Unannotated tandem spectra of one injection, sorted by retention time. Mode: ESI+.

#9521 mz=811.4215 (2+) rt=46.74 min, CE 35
above 60% of base peak: 736.2927,737.0346
25-60%: 679.7935,680.4992,788.0964,1164.5713
5-25%: 666.0292,667.0397,681.3867,722.6221,723.3860,727.9772,737.9542,789.1187,792.8063,793.5767,801.6967,994.4312,1065.5337,1066.4897,1165.5461,1166.5903,1221.5554,1222.5569
below 5%: 308.1830

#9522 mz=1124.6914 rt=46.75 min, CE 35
above 60% of base peak: 1065.6284,1066.6145
25-60%: 1106.6565
5-25%: 995.5649,1067.6936,1105.6281
below 5%: 994.5590,1038.6570

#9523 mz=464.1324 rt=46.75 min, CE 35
above 60% of base peak: 195.0903,209.0415
25-60%: 193.0730,194.0769,208.1071
5-25%: 192.1525,196.1919,207.1033,210.0490,211.0614,227.0943,445.3731,446.3746
below 5%: 179.0433,213.0266

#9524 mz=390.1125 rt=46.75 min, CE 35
above 60% of base peak: 307.9617
25-60%: 137.1615,371.3630,372.3822
5-25%: 138.1604,164.0892,165.0893,207.0511,270.2464,279.1792,298.1827,307.3456,330.7793,347.3685,359.1819,362.7109,367.8067,375.1830,376.1152,380.3317
below 5%: 152.9696,200.9351,313.2211,353.4259,387.1542

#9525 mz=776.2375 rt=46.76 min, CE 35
above 60% of base peak: 281.0804,371.0142,428.9805,740.6452
25-60%: 341.1018,355.0290,444.8857,502.8887,702.0880,739.8383
5-25%: 248.9167,265.1634,267.0691,284.9765,297.0709,324.9203,358.6707,388.3788,415.1633,498.8609,518.8988,645.5747,695.5833,746.4226,753.8118,757.4722,758.4598,759.1916,760.2569,766.4679
below 5%: 526.6112,684.2493,752.8471,768.0908

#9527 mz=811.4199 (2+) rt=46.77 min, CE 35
above 60% of base peak: 680.0811,736.4224,737.0450
5-25%: 666.0735,681.0001,722.4055,723.1243,727.6995,787.8466,788.5861,793.1758,794.0633,801.9941,994.4460,1065.5000,1066.4968,1164.5735,1165.6106,1166.5798,1221.5277,1222.5817
below 5%: 666.9328,728.5786

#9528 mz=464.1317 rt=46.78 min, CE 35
above 60% of base peak: 195.0817,209.0482
25-60%: 193.0336,194.0456
5-25%: 196.0230,207.0920,208.1419,210.0189,211.1100,225.9781,227.0421,445.3172,446.4503
below 5%: 192.0762

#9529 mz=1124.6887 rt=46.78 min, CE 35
above 60% of base peak: 1066.6416
25-60%: 1065.7603,1106.6769
5-25%: 995.6177,1067.6493,1105.7627
below 5%: 1096.6276

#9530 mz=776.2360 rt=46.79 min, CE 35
above 60% of base peak: 281.1024,502.8965,740.6785
25-60%: 341.1474,355.0879,371.0376,428.9785,444.9846,739.9866
5-25%: 249.1614,251.0597,264.9903,267.0743,325.0452,380.2551,518.7208,626.0995,631.8568,645.5720,687.9809,691.1236,701.8645,702.8799,737.6485,757.4928,758.6396
below 5%: 296.9787,298.7731,327.1999,620.7139,729.2321

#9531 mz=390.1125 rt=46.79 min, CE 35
above 60% of base peak: 137.0712,307.8972,372.2587
25-60%: 164.0119,348.3608,371.3228
5-25%: 120.1487,121.1162,138.1345,151.1450,152.9627,165.0069,192.8065,208.0991,221.2306,222.2731,243.1966,251.1678,267.0070,270.1667,276.2846,278.0783,287.2372,289.8634,291.3622,306.0724,321.8280,333.3080,345.3942,346.7444,353.2828,358.4185,376.1956,380.6806,382.0334,382.8648

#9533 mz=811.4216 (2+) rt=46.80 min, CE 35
above 60% of base peak: 736.6037
25-60%: 680.0657,737.4892
5-25%: 665.7970,666.6113,681.0349,722.4858,787.8853,788.6226,793.2480,801.7761,1065.4144,1164.5807,1165.5201,1221.5696,1222.6101
below 5%: 723.3044,727.6728,794.1449,1066.4849

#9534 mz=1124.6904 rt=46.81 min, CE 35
above 60% of base peak: 1066.6206
25-60%: 1065.6360
5-25%: 995.6270,1067.7139,1105.8059,1106.6934

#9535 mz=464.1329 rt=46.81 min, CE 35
above 60% of base peak: 195.0364,209.0559
25-60%: 193.0393,194.0875,208.1124
5-25%: 192.2326,207.1680,210.2057,211.0636,226.9992,445.2247,446.4814
below 5%: 196.0774

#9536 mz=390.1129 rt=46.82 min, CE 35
above 60% of base peak: 307.9005
25-60%: 137.1245,165.2014,322.1241
5-25%: 120.0663,166.8382,207.1939,270.1804,297.2795,298.3584,301.0969,309.2668,343.2150,347.2243,352.3857,357.7685,362.3811,367.8282,374.9285,382.1348
below 5%: 137.9469,265.9915,312.2336,330.6834

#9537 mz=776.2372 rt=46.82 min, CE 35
above 60% of base peak: 281.1300,502.9874,740.5959
25-60%: 371.0519,429.0686,444.8946
5-25%: 249.1146,265.2188,267.1132,296.9459,324.8672,326.9822,341.0670,355.1759,388.7033,518.7026,645.3432,645.9724,701.6146,729.9570,739.4794,757.5535
below 5%: 631.7034,688.6796,702.3672

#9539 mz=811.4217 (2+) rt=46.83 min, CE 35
above 60% of base peak: 736.6053
25-60%: 679.8370
5-25%: 665.7941,666.5553,680.4510,681.0604,722.5692,737.5126,787.8494,788.6659,793.2601,801.6971,1065.5159,1066.4922,1164.5582,1165.5571,1221.5413
below 5%: 723.5468,727.7245,794.0942

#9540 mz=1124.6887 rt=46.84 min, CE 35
above 60% of base peak: 1066.6506
25-60%: 1065.7091,1106.6395
5-25%: 995.6331,1038.6332,1067.6782,1105.5806
below 5%: 994.7319

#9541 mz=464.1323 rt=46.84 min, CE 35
above 60% of base peak: 195.0631,209.0564
25-60%: 193.0929,194.0695,208.0831
5-25%: 196.1425,207.1630,209.9863,211.0744,227.0573,445.3868,446.4189

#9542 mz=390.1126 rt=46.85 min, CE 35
above 60% of base peak: 137.0536,371.1905,372.3518
25-60%: 164.0361,308.0984
5-25%: 119.0689,119.9877,138.0381,150.1733,153.0926,162.0138,165.2162,189.0480,193.0487,207.1149,254.1185,260.0992,277.8380,279.1275,287.0220,298.0680,321.8735,329.3366,336.7132,339.3113,341.2301,343.2814,344.0717,347.3476,348.7328,361.1496,362.0730,376.0579,380.7679
below 5%: 264.0405,382.3822

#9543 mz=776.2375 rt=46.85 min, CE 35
above 60% of base peak: 281.1059,371.0041,502.8188,740.4533
25-60%: 341.1238,355.0510,429.1171,444.9047
5-25%: 249.0984,251.0396,265.1211,267.1158,296.9537,324.9546,388.8647,519.1583,610.3206,631.3800,645.2708,701.7488,702.5100,739.7811,757.5128
below 5%: 223.0262,602.8839,758.6443

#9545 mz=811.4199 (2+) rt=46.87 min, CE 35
above 60% of base peak: 680.1290,736.3858,737.0699
25-60%: 1164.5710
5-25%: 666.0835,681.1544,722.3593,723.1324,727.6950,787.8405,788.6207,793.3094,794.1210,801.7036,994.3912,1065.4888,1066.5012,1165.5203,1166.5789,1221.5695,1222.6337
below 5%: 308.2382

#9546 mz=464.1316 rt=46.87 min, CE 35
above 60% of base peak: 195.0107,209.0692
25-60%: 193.0846,194.0029,208.1351
5-25%: 196.0740,207.1812,210.0609,211.0139,226.8896,445.4001,446.4113
below 5%: 192.0374

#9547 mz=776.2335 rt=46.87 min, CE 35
above 60% of base peak: 281.1725,371.0664,428.9526,502.8458,740.1049,740.7920
25-60%: 340.9946,355.0212,444.9282
5-25%: 249.1117,250.9696,264.7810,267.0211,296.9394,325.0019,388.7737,518.7338,553.6291,702.1308,757.4136,758.4487,759.4167
below 5%: 221.1045,577.8569,637.1873,646.0524,691.5399,702.9630,724.5826,753.8340

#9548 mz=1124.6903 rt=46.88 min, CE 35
above 60% of base peak: 1066.7019
25-60%: 1065.8514,1106.7163
5-25%: 1067.6204,1105.7778
below 5%: 995.6802,1038.6204

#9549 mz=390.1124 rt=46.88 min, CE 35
above 60% of base peak: 137.0896,307.8800,372.3582
25-60%: 371.3554
5-25%: 119.1525,134.8524,135.9985,138.0701,153.0565,164.0766,165.1407,166.1298,206.9761,223.0507,229.2826,250.2426,251.1114,262.1817,279.3018,305.2548,321.8709,347.3718,349.2012,353.4066,361.1318,373.9015,380.3781,382.1369,382.7741
below 5%: 127.1120,163.1318,234.2930,286.1128,333.4001,377.2797

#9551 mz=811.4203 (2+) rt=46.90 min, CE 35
above 60% of base peak: 736.5995
25-60%: 680.0821
5-25%: 665.8355,666.5532,681.0753,722.3795,723.0616,737.4766,788.1069,793.2177,1065.5449,1164.5410,1165.5559,1221.5159
below 5%: 727.7509,788.9566,801.6406,994.5324,1222.5514

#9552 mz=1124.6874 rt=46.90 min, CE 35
above 60% of base peak: 1066.6754
25-60%: 1065.8645,1106.7343
5-25%: 995.7561,1067.7053,1105.8722
below 5%: 1038.6478,1096.6462

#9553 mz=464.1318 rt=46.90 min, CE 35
above 60% of base peak: 194.9828,209.0914
25-60%: 193.0414,193.9730,208.1454
5-25%: 192.1302,207.0238,210.0579,211.0213,227.0023,445.4522,446.5290
below 5%: 195.9845,422.3377

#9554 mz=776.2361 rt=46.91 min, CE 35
above 60% of base peak: 281.1628,502.8201,740.4650
25-60%: 341.0086,355.0756,370.9893,428.9166,444.9180
5-25%: 223.0877,248.9525,251.0330,265.1774,267.1289,297.0016,298.7456,325.0403,518.8420,757.7049,758.7275
below 5%: 284.7227,702.2574,739.5289,745.4468

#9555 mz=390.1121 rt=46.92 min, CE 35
above 60% of base peak: 137.1017,308.0038,372.3634
25-60%: 164.0204,321.9303,371.4301
5-25%: 118.9148,135.0739,165.1678,173.1155,175.1543,216.0973,223.0323,235.0736,236.2010,251.1697,276.3076,283.7735,307.2523,316.1223,319.3956,320.1765,327.9031,333.1691,334.2400,335.6636,348.4248,352.1143,360.3817,368.1469,381.3756,382.2844
below 5%: 147.1398,187.0009,264.1383,288.9429

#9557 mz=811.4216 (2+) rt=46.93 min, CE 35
above 60% of base peak: 736.3369,736.9871
25-60%: 679.7963,680.5646,788.1298,1164.5455
5-25%: 665.9330,666.5803,722.6526,728.0540,737.9137,788.9359,793.5308,801.7200,1065.5334,1066.5675,1165.5630,1221.5623,1222.4961
below 5%: 308.1982,538.4114,723.4625,792.8068,994.4866,995.4395,1166.6342

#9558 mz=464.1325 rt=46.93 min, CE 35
above 60% of base peak: 195.0412,209.0479
25-60%: 193.0148,194.1513,208.0873
5-25%: 179.0250,207.0125,210.0860,211.1407,227.0377,445.3528,446.2899
below 5%: 196.0916

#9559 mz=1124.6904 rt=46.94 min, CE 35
above 60% of base peak: 1066.6655
25-60%: 1065.7454,1106.6516
5-25%: 995.5945,1067.7130,1105.7517
below 5%: 1096.6340

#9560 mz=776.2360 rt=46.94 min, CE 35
above 60% of base peak: 281.1559,740.6404
25-60%: 371.0577,428.9420,502.8441,739.9651
5-25%: 249.1798,251.0475,267.0812,298.7407,325.1848,341.1094,355.1424,444.9618,518.8423,645.7997,702.1808,757.8505,758.6964
below 5%: 265.0949,296.6953,415.1696,547.4722,717.8834,759.4470

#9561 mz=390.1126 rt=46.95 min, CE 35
above 60% of base peak: 137.0222,372.3468
25-60%: 119.0476,153.0662,307.1857,308.0773,322.2104,348.3768,371.3551
5-25%: 120.0805,124.1578,135.0841,138.0487,154.9613,164.0758,165.1331,191.9742,193.1575,197.0558,208.0670,223.1494,235.2510,279.1003,290.3042,317.2394,328.2104,330.3584,335.2787,336.2540,343.2309,344.3929,346.0534,349.2169,362.2028,374.9827,382.1807

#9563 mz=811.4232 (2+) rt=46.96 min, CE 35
above 60% of base peak: 736.2943,737.0261
25-60%: 679.8267,680.5466,788.0943,1164.5546
5-25%: 666.0821,722.6501,723.6185,727.6819,789.0386,793.5444,801.8229,994.4597,1065.4709,1066.5901,1165.5974,1166.6405,1221.5557,1222.5416
below 5%: 308.2159,681.5030,728.3742,737.9360

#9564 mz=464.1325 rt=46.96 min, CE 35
above 60% of base peak: 195.0052,209.0141
25-60%: 193.1220,194.0462,208.0055
5-25%: 191.1658,196.0518,207.0197,210.0356,211.0885,227.0117,445.5345
below 5%: 234.9963,446.3451

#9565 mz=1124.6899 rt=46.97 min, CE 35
above 60% of base peak: 1066.6304
25-60%: 1065.6770,1106.6365
5-25%: 995.6285,1067.7185,1105.6714
below 5%: 994.5715

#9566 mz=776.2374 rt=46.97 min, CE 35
above 60% of base peak: 281.1640,502.8403,740.5980
25-60%: 371.0728,429.0125,444.9477
5-25%: 249.1446,251.0148,265.1147,267.0493,297.0559,341.0620,355.0503,415.0961,518.8483,554.5518,701.9525,739.6465,757.7628,758.7486
below 5%: 388.4714,753.7311

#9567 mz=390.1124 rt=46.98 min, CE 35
above 60% of base peak: 136.9054,164.1154,307.9146,371.3507,372.3178
25-60%: 165.0276,381.4654
5-25%: 118.9748,120.0663,137.9499,153.0796,167.9019,173.0943,177.9763,193.1966,221.0393,235.2073,253.2415,262.7688,279.1333,290.0919,295.3467,298.0850,319.2254,322.2225,327.8305,331.8666,344.0507,347.0369,348.3329,362.0412,362.6915,369.1576,373.2816,375.3300
below 5%: 357.3398

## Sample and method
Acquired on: LTQ-FT (Thermo Fisher Scientific)
Sample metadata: blank or medium control
Dataset: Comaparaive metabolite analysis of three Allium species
